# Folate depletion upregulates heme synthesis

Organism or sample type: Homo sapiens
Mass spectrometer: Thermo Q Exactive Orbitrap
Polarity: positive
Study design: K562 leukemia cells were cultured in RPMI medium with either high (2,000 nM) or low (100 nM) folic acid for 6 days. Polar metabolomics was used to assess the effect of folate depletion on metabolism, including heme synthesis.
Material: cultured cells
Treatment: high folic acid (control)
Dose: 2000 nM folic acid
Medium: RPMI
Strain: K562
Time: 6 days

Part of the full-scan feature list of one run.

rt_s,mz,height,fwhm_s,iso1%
13,128.954,5.0e5,15,-
13,167.155,2.4e5,32,-
15,144.982,6.3e5,88,5
24,128.954,5.4e5,12,-
24,119.086,1.0e5,6,-
39,128.954,5.3e5,9,-
46,128.954,5.2e5,49,-
48,74.099,1.1e5,28,-
73,75.100,4.5e5,11,-
90,237.196,7.1e5,108,-
95,385.274,1.4e6,17,-
95,603.535,1.4e6,9,44
95,930.425,1.4e6,9,-
95,904.589,1.1e6,9,-
95,869.372,8.1e5,9,-
95,902.576,8.0e5,9,-
97,764.522,1.5e6,13,38
97,880.586,1.2e6,11,53
97,902.394,1.2e6,9,74
97,627.534,1.2e6,9,-
97,860.616,1.2e6,11,57
97,702.540,1.2e6,17,-
97,740.522,1.0e6,15,-
97,774.539,8.8e5,11,68
97,625.519,7.3e5,9,-
97,878.567,5.8e5,9,-
97,629.549,5.7e5,9,-
97,369.352,5.3e5,9,-
97,98.984,3.5e5,6,-
99,856.584,1.7e6,11,60
99,830.569,1.6e6,13,62
99,716.522,1.6e6,17,57
99,754.537,1.5e6,15,-
99,862.631,1.4e6,11,45
99,800.615,1.4e6,15,60
99,87.510,1.3e6,15,-
99,84.284,1.3e6,15,-
99,752.556,1.3e6,19,52
99,722.510,1.3e6,11,-
99,150.027,1.3e6,11,-
99,256.850,1.2e6,13,-
99,429.373,1.1e6,11,29
99,840.645,1.1e6,15,51
99,794.567,1.1e6,11,46
99,82.956,1.0e6,13,-
99,84.732,9.9e5,15,-
99,858.597,9.3e5,11,48
99,798.599,9.0e5,15,42
99,87.623,8.7e5,9,-
99,842.660,8.3e5,11,63
99,89.842,8.2e5,13,-
99,730.573,8.1e5,17,-
99,770.566,7.4e5,15,55
99,84.730,7.1e5,15,-
99,167.034,6.8e5,13,-
99,87.176,6.4e5,13,-
99,86.952,6.4e5,13,-
99,690.507,6.4e5,15,42
99,816.589,6.3e5,13,-
99,728.558,6.3e5,15,-
99,828.552,5.8e5,11,-
99,84.395,5.6e5,15,-
99,89.618,5.3e5,13,-
99,89.841,5.1e5,13,-
99,802.594,4.9e5,9,-
99,441.788,4.9e5,11,-
99,796.582,4.8e5,13,80
99,883.602,4.8e5,11,-
99,87.735,4.6e5,13,-
99,700.527,4.5e5,15,67
99,86.950,4.4e5,11,-
99,89.617,4.4e5,13,-
99,87.621,4.4e5,15,-
99,738.505,4.1e5,13,-
99,92.509,4.0e5,11,-
99,83.066,4.0e5,15,-
99,89.954,3.6e5,13,-
99,190.145,3.6e5,15,-
99,728.524,3.5e5,15,-
99,752.520,3.5e5,13,-
99,822.599,3.3e5,11,-
99,90.066,3.3e5,11,-
99,87.063,3.3e5,11,-
99,90.290,3.2e5,9,-
99,78.614,3.1e5,13,-
99,89.952,3.1e5,13,-
99,536.165,3.1e5,11,-
99,86.728,3.1e5,11,-
99,81.170,3.1e5,9,-
99,87.062,3.1e5,9,-
99,82.952,3.0e5,11,-
99,89.729,3.0e5,9,-
99,86.726,2.9e5,9,-
99,88.289,2.9e5,9,-
99,82.950,2.8e5,9,-
99,92.507,2.8e5,13,-
99,88.064,2.6e5,9,-
99,79.840,2.5e5,11,-
99,166.063,2.3e5,9,-
99,92.620,2.2e5,9,-
99,526.362,2.1e5,9,-
99,371.101,2.1e5,9,-
99,85.842,2.0e5,11,-
99,92.619,1.9e5,9,-
99,82.727,1.7e5,9,-
101,778.538,1.5e6,15,43
101,760.641,1.4e6,15,-
101,81.506,1.4e6,15,-
101,813.683,1.3e6,30,-
101,764.557,1.2e6,13,42
101,811.665,1.1e6,24,48
101,81.504,9.2e5,15,-
101,78.504,8.1e5,15,-
101,786.660,6.4e5,13,-
101,82.954,6.4e5,15,-
101,800.652,6.3e5,19,-
101,742.537,5.8e5,13,66
101,774.564,5.7e5,9,-
101,740.558,5.6e5,15,-
101,78.502,5.0e5,17,-
101,760.696,4.6e5,9,-
101,820.584,4.4e5,9,-
101,87.174,4.3e5,13,-
101,79.841,4.0e5,15,-
101,190.050,3.8e5,9,-
101,82.730,3.7e5,15,-
101,674.511,3.7e5,9,-
101,78.615,3.2e5,13,-
101,78.279,2.9e5,11,-
101,295.195,2.8e5,9,-
101,818.570,2.7e5,13,-
101,85.845,2.6e5,13,-
101,88.288,2.6e5,9,-
101,79.952,1.9e5,9,-
103,399.251,1.0e6,13,-
103,764.597,8.2e5,17,-
103,755.540,7.6e5,15,-
103,692.522,7.6e5,13,-
103,664.527,6.8e5,15,-
103,78.174,5.4e5,15,-
103,185.077,4.9e5,15,-
103,824.579,4.3e5,13,-
103,78.173,3.3e5,13,-
103,749.584,3.0e5,11,-
106,675.543,1.7e6,17,-
106,650.439,9.0e5,13,-
106,524.336,8.8e5,11,-
106,689.559,7.5e5,15,-
106,814.686,5.3e5,22,-
106,676.454,5.2e5,11,-
106,785.650,4.9e5,15,-
106,339.289,4.2e5,11,-
106,338.342,4.2e5,9,-
106,754.571,3.5e5,15,-
106,508.304,3.3e5,9,-
106,756.588,3.2e5,13,-
106,170.097,2.4e5,9,-
106,78.285,2.1e5,11,-
108,550.351,1.5e6,15,42
108,374.145,1.1e6,11,-
108,665.531,2.5e5,11,-
110,243.183,1.7e6,15,31
110,570.356,1.7e6,15,36
110,327.008,1.4e6,39,-
110,235.081,1.0e6,9,-
110,316.321,9.7e5,22,-
110,546.356,9.6e5,17,-
110,550.387,7.9e5,15,-
110,415.211,6.5e5,15,-
110,376.124,6.1e5,22,-
110,203.055,6.1e5,15,-
110,530.288,4.6e5,9,-
110,460.269,4.5e5,15,-
110,344.134,4.5e5,17,-
110,522.320,3.7e5,9,-
110,572.334,3.6e5,9,-
110,432.238,3.3e5,11,-
110,249.185,3.1e5,13,-
110,554.288,3.1e5,11,-
112,544.341,1.6e6,15,-
112,482.325,1.5e6,19,-
112,347.097,1.5e6,9,-
112,480.345,1.2e6,15,-
112,376.087,1.2e6,13,-
112,228.150,1.1e6,13,-
112,460.145,1.1e6,11,-
112,393.114,1.1e6,9,-
112,508.377,1.1e6,13,-
112,358.077,1.0e6,11,-
112,358.113,9.0e5,19,-
112,432.114,7.6e5,13,-
112,510.393,7.4e5,17,-
112,480.309,7.0e5,15,-
112,417.150,6.8e5,15,-
112,415.135,6.1e5,13,-
112,328.066,6.1e5,32,-
112,520.338,5.7e5,17,-
112,403.135,4.8e5,17,-
112,277.199,3.1e5,11,-
114,316.103,1.6e6,24,-
